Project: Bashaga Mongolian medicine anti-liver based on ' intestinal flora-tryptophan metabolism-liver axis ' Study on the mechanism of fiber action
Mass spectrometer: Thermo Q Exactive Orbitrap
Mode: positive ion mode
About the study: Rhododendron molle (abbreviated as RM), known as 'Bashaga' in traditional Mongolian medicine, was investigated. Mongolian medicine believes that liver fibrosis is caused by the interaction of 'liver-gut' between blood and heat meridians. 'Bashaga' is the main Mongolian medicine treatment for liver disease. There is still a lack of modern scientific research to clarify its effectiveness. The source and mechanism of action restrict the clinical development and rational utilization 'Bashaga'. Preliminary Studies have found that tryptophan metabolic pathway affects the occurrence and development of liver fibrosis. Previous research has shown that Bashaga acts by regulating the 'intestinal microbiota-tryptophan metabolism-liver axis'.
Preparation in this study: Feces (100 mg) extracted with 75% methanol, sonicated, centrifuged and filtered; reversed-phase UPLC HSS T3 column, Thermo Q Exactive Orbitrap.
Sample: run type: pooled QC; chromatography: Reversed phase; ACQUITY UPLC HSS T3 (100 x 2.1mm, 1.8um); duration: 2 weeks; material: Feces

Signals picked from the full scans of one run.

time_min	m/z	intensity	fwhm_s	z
4.26	123.0444	6.7e5	11	-
4.26	229.1439	5.0e5	9	-
4.26	379.2468	3.9e5	15	-
4.26	278.2199	3.2e5	9	-
4.26	165.1278	3.0e5	13	-
4.26	147.0443	2.4e5	13	-
4.26	107.0498	2.2e5	11	-
4.26	323.2222	2.1e5	13	-
4.26	545.3452	2.1e5	11	-
4.26	381.2267	2.0e5	31	-
4.26	179.0706	1.8e5	9	-
4.26	423.2902	1.7e5	35	-
4.26	467.3163	1.7e5	37	-
4.26	389.1952	1.5e5	13	-
4.26	143.1069	1.5e5	24	-
4.26	407.2062	1.4e5	13	-
4.30	249.1852	2.0e6	9	-
4.30	391.2848	1.5e6	11	1
4.30	359.1857	1.2e6	9	-
4.30	365.3166	1.0e6	11	1
4.30	351.2534	8.5e5	9	-
4.30	267.1957	7.7e5	9	-
4.30	267.1594	7.4e5	11	-
4.30	337.2527	6.3e5	11	-
4.30	334.2461	6.2e5	13	-
4.30	377.1967	5.6e5	11	-
4.30	325.1997	5.2e5	9	-
4.30	416.2467	5.1e5	30	-
4.30	395.2415	5.0e5	11	-
4.30	249.1487	3.6e5	13	-
4.30	285.2063	3.5e5	11	-
4.30	315.2322	3.4e5	18	-
4.30	133.0651	3.4e5	11	-
4.30	349.2377	2.8e5	13	-
4.30	270.0664	2.4e5	9	-
4.30	491.3367	2.1e5	13	-
4.30	343.2635	1.9e5	9	-
4.30	255.2109	1.7e5	11	-
4.30	469.2950	1.6e5	44	-
4.30	473.3630	1.3e5	13	-
